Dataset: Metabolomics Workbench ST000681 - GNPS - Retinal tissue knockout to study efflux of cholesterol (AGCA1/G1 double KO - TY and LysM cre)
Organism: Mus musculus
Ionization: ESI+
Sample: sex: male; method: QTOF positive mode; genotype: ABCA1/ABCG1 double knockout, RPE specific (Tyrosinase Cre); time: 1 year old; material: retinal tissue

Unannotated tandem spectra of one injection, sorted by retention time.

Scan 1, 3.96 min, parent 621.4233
199.073,99 299.168,123 301.142,373 338.969,73 381.310,79 383.332,999 399.203,78 399.249,348 399.267,130 399.321,928

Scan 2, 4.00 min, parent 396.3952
59.063,503 101.059,57 321.312,86 338.344,999 369.336,280 370.338,80 387.196,100 387.237,221 387.341,120 396.389,110

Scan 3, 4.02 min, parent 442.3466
203.128,134 303.291,999 352.244,147 369.193,149 407.269,111 423.329,108 425.307,219 425.326,162 440.283,165 440.344,593

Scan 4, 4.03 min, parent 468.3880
175.131,181 283.176,238 303.288,999 405.367,169 425.314,437 425.352,169 440.276,157 442.231,184 442.348,582 468.389,170

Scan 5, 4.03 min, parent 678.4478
283.170,304 303.294,999 375.327,275 423.393,218 425.313,401 440.290,301 440.331,395 442.353,355 468.315,199 468.400,228

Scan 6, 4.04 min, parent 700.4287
303.290,71 440.340,40 442.330,45 468.390,48 579.538,999 678.485,62 694.409,39 694.478,52 694.543,226 700.436,497

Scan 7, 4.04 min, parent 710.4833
59.063,64 579.536,770 665.491,44 678.474,58 694.425,46 694.493,48 694.542,175 700.434,999 700.534,153 710.485,283

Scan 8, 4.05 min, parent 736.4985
59.063,67 482.263,78 579.535,839 665.512,71 694.400,76 694.531,116 700.435,999 700.532,218 710.486,540 736.504,349

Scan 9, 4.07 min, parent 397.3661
59.063,66 151.099,27 154.123,33 173.040,43 256.263,101 285.164,39 309.230,53 326.344,809 350.343,999 397.366,40

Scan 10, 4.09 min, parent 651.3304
251.048,43 326.344,79 350.340,48 363.181,116 419.233,53 475.297,172 478.390,999 492.312,40 492.407,406 651.335,112

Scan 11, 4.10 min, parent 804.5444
413.266,222 414.269,220 478.391,35 802.512,999

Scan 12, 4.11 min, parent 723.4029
59.063,81 219.174,73 264.270,85 274.092,269 275.097,52 292.103,168 293.107,40 520.509,111 521.517,92 723.399,999

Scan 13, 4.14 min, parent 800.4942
149.024,121 167.036,43 279.158,82 391.286,999 392.287,170 393.292,104 723.401,64 798.421,33 798.581,188 800.501,574

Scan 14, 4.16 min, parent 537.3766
259.151,257 259.193,392 313.278,353 371.200,193 371.317,999 373.218,201 458.427,316 497.392,944 532.375,206 532.399,258

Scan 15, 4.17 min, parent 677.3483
59.064,82 259.191,61 371.316,129 497.396,53 537.382,92 589.281,71 619.295,999 636.335,118 636.440,60 677.353,251

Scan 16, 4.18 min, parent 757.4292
163.111,32 219.175,838 672.398,21 728.466,156 745.490,999 757.430,141

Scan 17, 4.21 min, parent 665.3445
119.086,165 133.064,197 147.066,90 237.164,177 241.179,121 259.190,252 301.140,591 371.315,999 388.350,84 665.348,438

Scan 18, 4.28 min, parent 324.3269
57.036,68 59.052,168 87.045,110 115.077,182 149.022,157 173.117,50 279.170,79 289.204,176 307.221,66 324.325,999

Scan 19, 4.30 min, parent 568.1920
237.083,86 299.060,110 326.342,999 355.071,102 371.102,154 405.305,172 491.425,124 508.469,85 519.144,131 568.185,102

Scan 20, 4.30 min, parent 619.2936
299.060,308 326.341,999 355.066,151 371.103,275 405.301,194 491.423,132 508.460,185 519.135,262 568.457,183 619.292,533

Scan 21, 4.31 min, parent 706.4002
184.073,523 326.339,85 508.449,55 568.189,54 619.293,154 619.321,59 619.459,49 647.441,162 647.509,999 706.393,83

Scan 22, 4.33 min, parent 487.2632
135.081,905 191.144,682 193.122,438 247.204,458 287.161,600 343.230,855 353.186,459 416.269,457 416.313,999 416.332,539

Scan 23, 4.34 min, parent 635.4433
59.064,161 343.234,66 353.185,75 416.304,69 443.319,113 487.264,215 487.344,47 577.389,919 594.434,838 635.442,999

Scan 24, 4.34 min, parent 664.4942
88.116,40 353.195,35 443.318,75 487.262,105 577.390,475 594.421,380 594.469,146 635.389,33 635.448,999 635.522,82

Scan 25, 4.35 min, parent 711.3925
59.063,98 487.250,155 577.387,452 594.415,242 594.470,175 635.442,999 664.368,60 664.470,175 664.511,101 711.388,781

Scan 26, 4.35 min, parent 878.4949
577.388,86 594.422,56 594.458,35 635.445,167 664.495,27 693.488,898 711.388,308 711.546,42 878.495,999

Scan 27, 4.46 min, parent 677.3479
303.305,53 321.315,130 338.342,999 339.345,89 340.349,61 675.524,26 675.675,483 677.344,158

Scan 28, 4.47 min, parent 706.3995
321.315,102 338.341,999 339.347,247 340.351,150 675.315,61 675.679,578 677.346,558 677.500,253 677.690,156 706.399,195

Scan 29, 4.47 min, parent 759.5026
219.175,411 338.343,999 339.346,293 340.350,147 675.676,827 677.345,788 677.505,359 706.397,559 706.547,140 759.502,369

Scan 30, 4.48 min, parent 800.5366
219.175,614 338.343,930 392.291,293 675.679,999 677.347,704 677.511,204 706.402,584 759.461,344 759.501,558 759.592,201

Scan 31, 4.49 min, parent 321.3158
55.075,127 59.066,33 81.070,116 125.139,192 149.024,471 304.204,224 321.319,999

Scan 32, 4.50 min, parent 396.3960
59.063,528 163.076,113 282.280,21 301.138,24 303.304,92 321.312,137 338.344,999 355.329,22 360.323,712 396.394,86

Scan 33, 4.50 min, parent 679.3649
59.063,135 174.149,7 311.295,12 321.318,13 338.342,105 360.324,83 396.397,16 427.375,8 444.408,59 679.363,999

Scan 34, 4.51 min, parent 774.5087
184.072,43 338.345,30 360.323,35 413.268,136 653.335,27 679.362,999 711.387,362 750.478,29 750.533,30 774.508,141

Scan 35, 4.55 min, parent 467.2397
361.097,25 393.379,59 411.385,135 417.160,367 429.240,61 451.377,999 467.246,442

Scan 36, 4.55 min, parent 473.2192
147.021,102 165.032,69 229.003,49 305.035,48 361.099,100 361.193,42 417.161,999 451.378,121 467.246,87 473.224,502

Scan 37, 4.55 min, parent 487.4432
147.021,112 147.118,59 165.032,110 229.004,69 305.034,60 361.096,115 361.196,66 417.161,999 473.222,394 473.324,44

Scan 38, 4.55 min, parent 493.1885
159.079,48 223.053,135 241.063,69 305.034,53 361.098,89 361.193,61 417.160,999 451.374,44 473.223,323 493.193,643

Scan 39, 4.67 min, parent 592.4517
223.053,254 241.064,48 271.206,52 279.114,130 335.178,66 397.061,76 453.122,291 509.187,762 565.249,999 592.452,458

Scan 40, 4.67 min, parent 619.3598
223.053,95 271.205,26 279.115,56 335.178,26 397.056,43 453.121,182 509.188,564 565.246,813 592.451,999

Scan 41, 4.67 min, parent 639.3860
335.178,183 336.182,207 453.124,159 454.127,191 509.185,340 510.189,527 565.248,268 566.251,707 622.313,999 624.133,383

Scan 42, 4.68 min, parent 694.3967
74.098,63 579.532,119 679.364,999 691.358,55 694.399,367

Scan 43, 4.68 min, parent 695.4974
74.098,25 131.087,13 579.537,123 580.541,46 621.313,30 679.366,542 691.366,30 695.505,999

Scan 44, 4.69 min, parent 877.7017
361.279,30 385.275,44 621.313,26 651.530,97 671.503,619 679.365,27 695.506,107 709.418,999 836.550,103 856.507,383

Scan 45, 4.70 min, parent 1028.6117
391.284,34 565.255,53 621.312,999 638.338,479 671.503,340 695.506,54 709.416,684 836.551,63 856.510,300 1028.608,68

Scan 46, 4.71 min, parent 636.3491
223.053,489 241.063,126 271.207,182 279.116,361 297.126,112 397.061,257 433.156,267 453.125,778 509.188,999 621.313,690

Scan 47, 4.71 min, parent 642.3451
453.123,98 509.184,178 512.196,93 513.199,116 568.256,38 569.258,129 621.313,125 624.321,43 625.325,999 642.348,187

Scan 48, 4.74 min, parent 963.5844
547.479,47 622.313,25 643.291,999 644.303,55 695.505,391 704.386,29 736.440,277 736.571,108 862.504,62 963.589,143

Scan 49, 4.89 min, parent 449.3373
59.063,999 149.023,581 275.166,109 293.177,47 301.141,276 337.204,28 337.327,27 339.342,66 419.316,399 449.336,276

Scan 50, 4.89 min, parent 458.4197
149.024,38 156.138,20 174.149,71 275.167,16 301.143,62 325.310,206 339.342,19 419.318,83 449.337,144 458.422,999

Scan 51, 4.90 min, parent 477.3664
59.063,250 325.312,178 417.160,30 419.310,30 419.332,36 449.347,51 458.422,999 464.373,62 473.270,42 477.363,65

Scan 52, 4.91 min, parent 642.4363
105.071,49 385.299,23 458.425,85 477.370,21 505.357,30 592.453,999 625.414,421 642.440,216

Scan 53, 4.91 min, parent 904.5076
207.999,27 697.521,999 719.502,46 882.532,311 904.514,440

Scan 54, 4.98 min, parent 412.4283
59.063,501 175.132,65 302.143,155 367.269,539 367.353,104 384.335,999 395.264,273 395.351,60 395.386,317 412.425,493

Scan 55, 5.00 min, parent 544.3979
266.168,23 363.324,23 367.270,69 384.293,20 384.335,94 395.266,102 395.392,110 412.289,178 412.422,163 544.398,999

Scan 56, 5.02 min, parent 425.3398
149.023,153 279.156,25 301.142,59 391.283,115 413.268,999 425.338,43

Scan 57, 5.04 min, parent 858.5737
59.063,52 184.074,27 301.142,67 413.264,115 433.330,14 478.389,19 673.519,270 691.413,38 702.503,99 858.568,999

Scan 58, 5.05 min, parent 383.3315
59.060,39 149.023,813 205.082,97 301.141,425 313.141,97 321.189,103 321.325,107 338.218,215 338.343,571 383.331,999

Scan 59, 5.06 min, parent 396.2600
59.063,72 149.025,299 301.141,344 313.135,47 338.218,108 338.343,325 383.155,44 383.274,58 383.334,999 396.262,117

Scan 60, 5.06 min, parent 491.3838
59.063,999 149.025,180 301.140,318 338.232,105 338.344,299 383.331,762 396.266,168 396.290,121 396.332,68 491.388,259

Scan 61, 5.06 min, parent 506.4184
301.142,298 338.223,126 338.341,423 383.336,999 396.223,99 396.249,106 396.275,185 491.387,368 491.469,116 506.421,186

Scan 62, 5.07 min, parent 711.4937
59.063,59 184.074,575 383.334,40 491.387,32 675.428,61 675.547,999

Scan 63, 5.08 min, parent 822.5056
219.175,175 576.274,195 632.331,343 675.543,146 688.396,761 711.507,179 722.531,348 744.460,212 817.552,999 822.510,649

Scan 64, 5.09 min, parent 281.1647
121.026,79 122.032,54 123.034,52 149.023,578 150.027,803 151.029,999 206.090,59 207.094,123 251.186,39 281.162,81

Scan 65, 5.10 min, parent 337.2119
59.063,999 149.023,81 150.028,128 151.028,161 206.089,24 207.091,33 281.174,23 317.114,34

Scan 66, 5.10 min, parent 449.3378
59.063,999 151.026,26 337.215,49 340.358,753 449.337,282

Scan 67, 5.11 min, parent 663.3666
59.062,222 281.166,32 337.213,106 340.359,999 449.340,725 503.306,66 520.320,26 520.347,78 520.433,126 663.364,276

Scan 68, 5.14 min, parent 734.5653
184.073,234 549.487,71 621.331,28 701.561,999 710.417,58 710.511,200 734.564,130

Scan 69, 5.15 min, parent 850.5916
184.075,236 549.490,130 701.557,999 702.568,188 710.515,177 734.577,165 760.504,282 760.582,313 832.585,168 850.590,425

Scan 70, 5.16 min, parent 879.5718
184.074,155 852.557,999 879.565,101

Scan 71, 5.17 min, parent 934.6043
184.074,61 527.299,36 602.514,45 637.299,36 693.366,52 731.416,33 749.425,82 852.557,999 876.557,373 879.569,246

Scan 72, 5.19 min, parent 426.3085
101.062,65 149.024,330 183.120,53 352.234,77 352.359,999 385.324,64 409.275,83 409.410,73 415.217,168 415.274,227

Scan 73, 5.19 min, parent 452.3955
149.026,189 239.154,64 279.159,55 352.364,999 402.291,74 409.293,70 409.411,107 415.268,176 426.278,85 426.352,51

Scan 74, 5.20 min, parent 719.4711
219.175,149 301.144,330 352.358,258 413.270,999 517.416,107 691.431,115 691.482,137 700.497,549 700.544,266 719.475,167

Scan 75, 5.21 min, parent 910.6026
184.073,99 540.475,84 664.468,128 723.541,473 724.538,158 725.543,999 728.525,75 778.541,330 852.555,382

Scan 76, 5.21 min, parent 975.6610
184.073,29 540.475,20 664.473,23 723.535,284 724.542,145 725.544,959 778.545,97 852.553,322 910.556,999 975.671,373

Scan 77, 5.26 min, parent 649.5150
131.085,47 144.059,31 159.022,104 159.081,572 163.112,67 215.084,116 253.123,75 523.266,999 632.333,35 649.517,707

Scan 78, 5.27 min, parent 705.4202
163.113,116 184.073,999 185.076,167 219.174,233 523.263,465 632.335,186 649.335,67 649.517,841 688.397,49 705.415,169

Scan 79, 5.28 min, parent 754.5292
184.074,101 705.524,33 718.519,68 736.530,999

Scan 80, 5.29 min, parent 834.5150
184.074,32 649.520,555 693.490,436 736.531,13 828.556,325 834.518,999

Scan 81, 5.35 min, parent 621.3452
225.069,19 229.101,13 239.083,18 279.116,14 366.373,24 413.265,221 415.180,40 509.188,44 565.251,26 621.343,999

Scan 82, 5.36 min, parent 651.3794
159.079,26 413.267,81 415.182,35 509.186,40 595.315,24 621.345,999 623.348,173 623.503,239

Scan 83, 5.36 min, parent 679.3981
59.063,397 159.083,66 413.268,81 539.259,72 595.319,175 621.344,999 623.353,144 623.504,278 651.376,631 668.398,76

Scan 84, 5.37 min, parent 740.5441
88.114,100 184.073,342 621.356,28 651.380,30 679.374,219 689.559,999 717.596,232 740.544,711

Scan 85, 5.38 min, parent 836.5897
184.074,96 623.505,306 626.519,22 627.524,167 651.529,111 671.494,83 754.539,62 778.539,999 795.519,26 812.528,314

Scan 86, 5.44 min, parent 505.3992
149.023,615 167.035,80 252.269,79 264.269,999 279.158,113 282.279,115 391.287,519 446.434,101 464.448,743 482.458,100

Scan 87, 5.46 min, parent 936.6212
184.074,86 717.488,40 841.480,34 878.570,999 900.554,117 932.537,21 936.624,298

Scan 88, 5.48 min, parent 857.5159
184.073,460 371.102,82 599.505,150 623.503,521 692.523,883 719.568,999 776.225,74 776.597,59 840.493,60 857.521,93

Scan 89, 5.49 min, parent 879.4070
86.098,38 125.001,89 184.074,999 184.857,62 184.965,43 185.076,296 551.333,46 568.340,37 569.344,58 876.770,291

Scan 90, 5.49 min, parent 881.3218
125.000,33 184.074,999 185.077,319 186.079,159 696.506,119 878.768,68 879.576,920

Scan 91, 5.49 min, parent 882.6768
184.074,999 185.078,374 186.079,284 187.082,47 696.511,89 697.518,433 879.569,31 880.582,66

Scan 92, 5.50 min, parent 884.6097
184.074,76 185.078,35 186.079,30 697.516,103 699.534,525 881.576,185 882.581,999

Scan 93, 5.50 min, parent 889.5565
184.074,161 697.518,43 699.534,868 717.479,158 841.474,150 878.571,999 879.566,202 881.581,143 882.582,703 884.549,807

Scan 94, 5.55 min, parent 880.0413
125.001,36 184.074,999 185.077,205 186.078,42 695.502,91 876.767,28 877.761,40

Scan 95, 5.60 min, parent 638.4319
88.113,99 223.051,27 271.208,32 279.119,38 335.174,31 509.184,192 565.247,111 609.380,734 621.311,999 638.435,306

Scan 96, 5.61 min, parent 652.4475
223.054,46 279.114,49 335.177,53 453.121,79 509.187,213 565.248,145 609.381,527 621.309,999 638.339,171 638.432,210

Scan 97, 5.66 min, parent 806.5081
184.074,477 185.077,74 186.079,26 219.175,27 220.179,29 221.182,23 750.562,45 756.554,999 799.547,24 803.979,31

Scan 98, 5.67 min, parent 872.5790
184.074,249 185.077,29 756.556,34 806.552,457 822.477,387 857.586,999 872.582,543

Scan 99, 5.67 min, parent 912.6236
184.074,205 726.548,28 727.553,407 756.562,29 806.545,395 822.476,293 854.565,318 857.583,999 872.581,932

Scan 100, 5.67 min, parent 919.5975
184.076,111 695.500,898 727.556,895 806.509,110 806.550,168 822.481,328 854.563,586 857.582,999 872.577,979 912.567,863

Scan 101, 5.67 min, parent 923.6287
695.501,999 727.553,310 806.552,158 822.477,134 836.513,442 854.571,258 857.581,447 872.580,452 912.569,371 923.618,119

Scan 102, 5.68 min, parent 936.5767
695.502,218 727.556,59 751.565,884 836.521,139 854.569,51 857.587,70 872.585,76 878.567,211 912.570,71 936.575,999

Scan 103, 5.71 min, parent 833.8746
184.074,178 649.516,24 792.555,999

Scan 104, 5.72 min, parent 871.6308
649.513,30 669.483,136 792.557,389 793.480,133 794.557,44 833.582,194 834.527,28 852.552,999

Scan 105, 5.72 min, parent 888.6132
184.074,148 669.486,57 703.561,88 792.552,155 793.476,69 830.568,999 833.581,77 852.554,393 871.600,50 888.612,365

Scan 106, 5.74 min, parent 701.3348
176.133,25 184.073,999 185.078,26 223.120,28 549.421,44 684.401,62 684.468,123

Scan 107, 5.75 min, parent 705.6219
125.001,32 184.074,999 185.076,498 186.078,252 687.571,89 703.336,51

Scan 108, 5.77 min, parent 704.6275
86.098,38 125.000,99 184.074,999 184.857,93 184.963,61 185.076,499 503.499,23 627.493,23 686.567,260 702.336,112

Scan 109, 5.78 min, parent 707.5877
184.074,999 185.077,210 186.078,27 705.288,37

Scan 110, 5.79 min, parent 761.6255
184.074,330 542.491,150 666.483,238 703.575,999 707.538,116 725.558,674

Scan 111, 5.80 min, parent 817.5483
179.106,36 184.074,211 219.175,170 542.491,31 666.485,69 703.576,999 707.544,34 725.551,270 761.611,215 817.545,349

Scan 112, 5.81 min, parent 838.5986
651.535,252 652.539,361 653.541,999 697.519,723 780.555,24 835.871,20

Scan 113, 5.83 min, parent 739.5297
184.074,72 311.259,28 312.262,11 313.277,9 597.490,270 598.491,311 651.533,30 720.536,28 721.536,39 739.540,999

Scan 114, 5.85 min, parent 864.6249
184.073,29 341.305,45 385.277,22 651.536,999 679.555,46 806.569,184 846.621,27

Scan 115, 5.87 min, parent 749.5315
184.074,326 577.520,492 730.594,466 744.556,999

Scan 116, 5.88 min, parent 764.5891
184.074,211 577.520,283 579.533,30 621.488,216 623.501,119 706.539,999 730.596,47 744.554,121 749.585,23 762.515,319

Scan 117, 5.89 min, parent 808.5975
184.074,220 185.077,52 186.076,21 603.536,193 647.505,999 782.566,90 788.527,616

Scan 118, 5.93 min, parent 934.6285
184.074,306 878.573,59 906.603,999 934.633,131
